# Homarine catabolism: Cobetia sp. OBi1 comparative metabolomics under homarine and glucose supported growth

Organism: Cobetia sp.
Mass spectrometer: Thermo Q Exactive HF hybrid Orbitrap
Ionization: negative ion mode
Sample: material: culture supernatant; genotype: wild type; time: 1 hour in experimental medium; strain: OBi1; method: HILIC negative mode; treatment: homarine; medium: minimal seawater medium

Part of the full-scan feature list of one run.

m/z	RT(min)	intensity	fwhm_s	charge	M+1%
61.987	19.63	2.8e6	7	-	-
61.987	19.73	2.6e6	5	-	-
80.964	19.74	1.1e6	17	-	-
131.036	19.77	5.4e5	4	-	-
62.996	19.91	8.0e6	972	-	-
131.036	19.94	7.3e5	12	-	-
107.043	19.94	4.4e5	7	-	-
107.035	19.96	2.4e6	37	1	4
83.024	19.96	2.1e6	34	-	-
65.013	19.96	9.3e5	7	-	-
68.013	19.96	9.2e5	12	-	-
136.051	19.96	8.5e5	8	-	-
92.024	19.96	7.9e5	6	-	-
134.035	19.96	6.4e5	37	-	-
107.024	19.96	5.6e5	7	-	-
157.051	19.96	5.1e5	9	-	-
150.067	19.96	4.9e5	13	-	-
82.040	19.96	4.9e5	23	-	-
66.009	19.97	6.2e5	6	-	-
61.996	20.02	8.3e5	43	-	-
90.970	20.04	1.1e6	45	-	-
132.056	20.07	1.5e6	23	1	7
91.029	20.07	1.2e6	18	-	-
122.035	20.07	7.3e5	10	-	-
94.992	20.10	9.4e5	44	-	-
61.987	20.12	3.2e6	26	-	-
255.233	20.16	1.7e6	4	1	15
283.265	20.16	1.5e6	4	1	18
325.185	20.16	9.5e5	7	-	-
91.029	20.27	1.1e6	26	1	7
61.987	20.29	2.8e6	4	-	-
94.992	20.29	9.1e5	8	-	-
61.987	20.50	2.7e6	9	-	-
107.035	20.57	1.4e6	6	1	6
74.993	20.57	1.4e6	9	-	-
61.987	20.61	2.5e6	6	-	-
94.992	20.66	9.9e5	30	-	-
107.035	20.67	2.1e6	12	-	-
122.035	20.67	7.8e5	7	-	-
61.987	20.86	2.9e6	11	-	-
61.996	20.95	7.8e5	13	-	-
65.013	21.06	1.2e6	14	-	-
122.035	21.06	1.0e6	15	-	-
92.024	21.06	9.3e5	25	-	-
66.009	21.06	6.7e5	5	-	-
90.009	21.06	5.9e5	4	-	-
108.019	21.06	4.5e5	26	-	-
91.029	21.18	1.4e6	26	-	-
61.996	21.18	7.2e5	11	-	-
131.036	21.18	7.1e5	7	-	-
130.040	21.18	6.3e5	7	-	-
133.051	21.18	4.9e5	7	-	-
175.062	21.18	4.4e5	7	-	-
83.024	21.20	2.5e6	25	-	-
148.051	21.20	9.5e5	25	-	-
134.035	21.20	7.1e5	23	-	-
86.024	21.20	5.3e5	69	-	-
110.035	21.20	5.1e5	7	-	-
90.970	21.22	1.1e6	39	-	-
61.987	21.25	2.6e6	11	-	-
265.149	21.26	6.9e5	12	-	-
283.265	21.37	5.1e5	39	1	19
90.970	21.48	1.1e6	8	-	-
61.996	21.50	6.9e5	6	-	-
83.024	21.53	2.3e6	20	-	-
91.029	21.53	1.2e6	15	-	-
65.013	21.53	1.1e6	18	-	-
136.051	21.53	7.5e5	10	-	-
94.992	21.56	1.1e6	57	-	-
90.970	21.59	1.2e6	16	-	-
110.035	21.59	5.3e5	33	-	-
61.987	21.62	2.4e6	10	-	-
61.987	21.68	2.5e6	5	-	-
61.987	21.74	2.5e6	4	-	-
214.082	21.76	4.9e5	6	-	-
80.964	21.77	8.2e5	6	-	-
109.040	21.82	2.9e6	33	-	-
91.029	21.82	1.3e6	16	-	-
94.992	21.82	1.0e6	9	-	-
122.035	21.82	1.0e6	7	-	-
82.029	21.82	7.5e5	34	-	-
105.045	21.82	6.2e5	20	-	-
66.009	21.82	5.9e5	4	-	-
81.045	21.82	5.3e5	35	-	-
95.024	21.82	5.1e5	18	-	-
98.024	21.82	4.4e5	35	-	-
80.964	21.85	9.2e5	10	-	-
122.035	21.88	9.0e5	7	-	-
75.008	21.88	4.4e5	305	-	-
61.987	21.90	2.5e6	11	-	-
106.040	21.93	7.0e6	35	-	-
83.024	21.93	2.8e6	16	-	-
68.013	21.93	1.4e6	6	-	-
91.029	21.93	1.3e6	5	-	-
92.024	21.93	8.6e5	24	-	-
108.019	21.93	5.2e5	13	-	-
